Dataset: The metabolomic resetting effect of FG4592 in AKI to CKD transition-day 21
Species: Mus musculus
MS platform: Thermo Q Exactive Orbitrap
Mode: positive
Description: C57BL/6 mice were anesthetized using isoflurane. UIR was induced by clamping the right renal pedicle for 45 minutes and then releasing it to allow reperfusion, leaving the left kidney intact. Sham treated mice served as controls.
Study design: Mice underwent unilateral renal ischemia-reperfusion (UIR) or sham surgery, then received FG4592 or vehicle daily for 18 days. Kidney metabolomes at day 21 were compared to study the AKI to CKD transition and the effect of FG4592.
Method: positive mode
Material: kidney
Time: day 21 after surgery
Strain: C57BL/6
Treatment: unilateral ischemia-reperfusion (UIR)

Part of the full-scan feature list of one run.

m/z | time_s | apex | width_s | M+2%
288.3 | 805 | 1.2e6 | 21 | -
171.1 | 805 | 1.2e6 | 197 | -
84.1 | 805 | 1.1e6 | 35 | -
420.4 | 805 | 5.6e5 | 9 | -
352.3 | 805 | 5.3e5 | 7 | -
506.4 | 805 | 3.2e5 | 9 | -
206.1 | 805 | 2.6e5 | 41 | -
117.1 | 805 | 2.2e5 | 24 | -
286.3 | 807 | 3.7e6 | 9 | -
142.0 | 807 | 2.4e6 | 50 | 14
179.1 | 807 | 2.2e6 | 4 | -
101.1 | 807 | 2.1e6 | 70 | -
814.7 | 807 | 1.1e6 | 6 | -
114.1 | 807 | 1.1e6 | 27 | -
573.5 | 807 | 4.6e5 | 36 | -
143.0 | 807 | 3.9e5 | 19 | -
466.3 | 807 | 2.4e5 | 41 | -
774.5 | 808 | 1.6e6 | 6 | -
414.2 | 808 | 1.3e6 | 4 | -
666.4 | 808 | 1.2e6 | 15 | -
316.3 | 808 | 7.5e5 | 13 | -
236.1 | 808 | 7.4e5 | 10 | -
454.8 | 808 | 6.5e5 | 9 | -
131.1 | 808 | 5.5e5 | 47 | -
385.3 | 808 | 4.7e5 | 15 | -
221.2 | 808 | 3.3e5 | 7 | -
580.4 | 808 | 3.1e5 | 18 | -
645.3 | 808 | 3.1e5 | 15 | -
339.3 | 808 | 1.9e5 | 32 | -
409.2 | 809 | 3.6e6 | 4 | -
256.6 | 809 | 3.0e6 | 9 | -
502.3 | 809 | 2.9e6 | 7 | -
544.3 | 809 | 1.7e6 | 10 | -
190.0 | 809 | 1.3e6 | 15 | -
361.3 | 809 | 1.2e6 | 7 | -
188.0 | 809 | 9.5e5 | 15 | -
120.1 | 809 | 9.0e5 | 53 | -
388.3 | 809 | 6.8e5 | 12 | -
803.5 | 809 | 5.6e5 | 7 | -
456.2 | 809 | 3.9e5 | 10 | -
345.6 | 809 | 3.9e5 | 4 | -
216.0 | 809 | 3.7e5 | 21 | -
209.2 | 809 | 3.5e5 | 7 | -
276.2 | 809 | 3.5e5 | 10 | -
342.3 | 809 | 3.4e5 | 12 | -
137.1 | 809 | 3.0e5 | 7 | -
252.6 | 809 | 2.4e5 | 13 | -
169.1 | 809 | 2.3e5 | 50 | -
345.9 | 809 | 2.2e5 | 9 | -
441.8 | 809 | 2.2e5 | 6 | -
179.1 | 809 | 2.1e5 | 53 | -
152.1 | 809 | 2.0e5 | 58 | -
190.0 | 811 | 2.8e6 | 40 | -
324.3 | 811 | 2.7e6 | 4 | -
256.1 | 811 | 2.4e6 | 15 | -
235.1 | 811 | 2.1e6 | 15 | -
140.1 | 811 | 2.0e6 | 6 | -
379.8 | 811 | 1.9e6 | 13 | -
102.1 | 811 | 1.8e6 | 10 | -
759.6 | 811 | 1.8e6 | 15 | -
137.0 | 811 | 1.5e6 | 15 | -
467.2 | 811 | 1.4e6 | 15 | -
802.5 | 811 | 9.9e5 | 18 | -
380.3 | 811 | 9.3e5 | 10 | -
231.0 | 811 | 9.3e5 | 15 | -
132.0 | 811 | 9.1e5 | 21 | -
359.7 | 811 | 8.9e5 | 13 | -
257.1 | 811 | 8.8e5 | 10 | -
547.4 | 811 | 8.6e5 | 16 | -
358.7 | 811 | 7.6e5 | 9 | -
685.4 | 811 | 7.3e5 | 13 | -
353.3 | 811 | 7.0e5 | 10 | -
328.3 | 811 | 6.7e5 | 10 | -
298.3 | 811 | 6.7e5 | 13 | -
572.4 | 811 | 6.4e5 | 12 | -
252.1 | 811 | 6.1e5 | 12 | -
412.3 | 811 | 5.8e5 | 6 | -
102.1 | 811 | 5.8e5 | 15 | -
378.8 | 811 | 5.2e5 | 13 | -
133.5 | 811 | 5.2e5 | 80 | -
254.6 | 811 | 5.1e5 | 15 | -
92.7 | 811 | 5.1e5 | 18 | -
381.3 | 811 | 4.2e5 | 12 | -
138.1 | 811 | 3.6e5 | 9 | -
323.2 | 811 | 3.5e5 | 23 | -
524.9 | 811 | 3.4e5 | 9 | -
357.7 | 811 | 3.2e5 | 7 | -
98.1 | 811 | 3.1e5 | 45 | -
229.0 | 811 | 3.0e5 | 13 | -
86.7 | 811 | 3.0e5 | 26 | -
219.2 | 811 | 2.6e5 | 12 | -
770.4 | 811 | 2.5e5 | 6 | -
265.3 | 812 | 1.7e6 | 10 | -
234.1 | 812 | 1.6e6 | 13 | -
814.7 | 812 | 1.4e6 | 9 | -
183.0 | 812 | 1.3e6 | 22 | -
328.4 | 812 | 5.7e5 | 9 | -
235.6 | 812 | 5.6e5 | 13 | -
192.0 | 812 | 4.9e5 | 15 | -
234.6 | 812 | 4.0e5 | 16 | -
280.3 | 812 | 3.2e5 | 16 | -
603.3 | 812 | 2.9e5 | 13 | -
379.3 | 812 | 2.9e5 | 12 | -
562.3 | 812 | 2.5e5 | 12 | -
100.5 | 812 | 2.3e5 | 23 | -
236.6 | 812 | 2.2e5 | 12 | -
154.1 | 812 | 2.2e5 | 88 | -
281.1 | 814 | 3.7e6 | 5 | -
135.1 | 814 | 3.1e6 | 5 | -
616.2 | 814 | 3.0e6 | 9 | 9
256.6 | 814 | 2.8e6 | 12 | -
466.4 | 814 | 2.4e6 | 6 | 16
132.1 | 814 | 1.9e6 | 10 | -
299.1 | 814 | 1.2e6 | 6 | -
621.3 | 814 | 7.7e5 | 16 | -
165.1 | 814 | 7.0e5 | 5 | -
295.1 | 814 | 6.3e5 | 9 | -
697.5 | 814 | 4.8e5 | 44 | -
247.2 | 814 | 4.8e5 | 16 | -
671.5 | 814 | 4.7e5 | 46 | -
221.2 | 814 | 3.9e5 | 7 | -
488.4 | 814 | 3.4e5 | 6 | -
566.4 | 814 | 3.0e5 | 12 | -
355.7 | 814 | 2.7e5 | 7 | -
99.1 | 814 | 2.1e5 | 25 | -
151.1 | 814 | 1.9e5 | 15 | -
455.8 | 815 | 1.1e6 | 12 | -
114.1 | 815 | 1.1e6 | 14 | -
680.6 | 815 | 8.0e5 | 21 | -
179.0 | 815 | 7.1e5 | 71 | -
686.4 | 815 | 5.7e5 | 15 | -
209.1 | 815 | 5.7e5 | 7 | -
290.3 | 815 | 5.7e5 | 6 | -
150.1 | 815 | 5.3e5 | 36 | -
657.2 | 815 | 5.2e5 | 9 | -
193.2 | 815 | 4.5e5 | 15 | -
277.1 | 815 | 4.2e5 | 9 | -
233.0 | 815 | 4.2e5 | 15 | -
233.6 | 815 | 2.3e5 | 16 | -
366.3 | 815 | 2.2e5 | 10 | -
181.0 | 817 | 3.4e6 | 46 | 9
256.3 | 817 | 3.1e6 | 6 | -
546.4 | 817 | 2.8e6 | 16 | -
480.3 | 817 | 2.7e6 | 14 | -
116.1 | 817 | 2.3e6 | 53 | -
102.1 | 817 | 2.0e6 | 10 | -
113.0 | 817 | 1.8e6 | 25 | -
256.2 | 817 | 1.2e6 | 7 | -
542.3 | 817 | 1.2e6 | 5 | -
344.4 | 817 | 1.1e6 | 9 | -
119.1 | 817 | 8.8e5 | 15 | -
298.3 | 817 | 8.5e5 | 26 | -
88.1 | 817 | 8.1e5 | 21 | -
391.3 | 817 | 7.4e5 | 20 | -
312.3 | 817 | 7.3e5 | 10 | -
573.5 | 817 | 6.5e5 | 32 | -
296.2 | 817 | 5.8e5 | 28 | -
236.1 | 817 | 5.5e5 | 7 | -
456.3 | 817 | 5.4e5 | 9 | -
297.2 | 817 | 5.0e5 | 11 | -
86.1 | 817 | 4.3e5 | 33 | -
718.5 | 817 | 3.3e5 | 28 | -
281.2 | 817 | 3.2e5 | 32 | -
252.1 | 817 | 2.9e5 | 6 | -
160.1 | 817 | 2.5e5 | 27 | -
148.1 | 817 | 1.9e5 | 21 | -
139.1 | 817 | 1.9e5 | 24 | -
643.3 | 817 | 1.8e5 | 15 | -
376.3 | 818 | 3.0e6 | 6 | -
132.1 | 818 | 1.9e6 | 6 | -
376.8 | 818 | 1.5e6 | 6 | -
182.0 | 818 | 1.4e6 | 6 | -
146.1 | 818 | 5.4e5 | 29 | -
278.2 | 818 | 3.4e5 | 6 | -
751.6 | 818 | 2.5e5 | 8 | -
194.1 | 820 | 2.8e6 | 6 | -
142.0 | 820 | 2.3e6 | 23 | -
183.0 | 820 | 1.3e6 | 32 | -
342.4 | 820 | 1.3e6 | 8 | -
226.0 | 820 | 7.6e5 | 20 | -
373.3 | 820 | 5.1e5 | 12 | -
502.3 | 821 | 2.5e6 | 6 | -
132.1 | 821 | 1.7e6 | 8 | -
109.5 | 821 | 5.0e5 | 28 | -
681.6 | 821 | 3.8e5 | 14 | -
437.3 | 821 | 3.7e5 | 9 | -
198.2 | 821 | 2.7e5 | 17 | -
331.7 | 821 | 2.7e5 | 24 | -
526.4 | 823 | 1.7e6 | 12 | -
191.1 | 823 | 1.3e6 | 6 | -
516.4 | 823 | 1.3e6 | 5 | -
468.3 | 823 | 1.2e6 | 6 | -
90.5 | 823 | 9.0e5 | 38 | -
88.1 | 823 | 8.0e5 | 11 | -
341.3 | 823 | 5.6e5 | 23 | -
356.4 | 823 | 4.1e5 | 17 | -
174.1 | 823 | 3.7e5 | 15 | -
138.1 | 823 | 3.4e5 | 27 | -
594.4 | 823 | 2.9e5 | 11 | -
317.3 | 823 | 2.5e5 | 9 | -
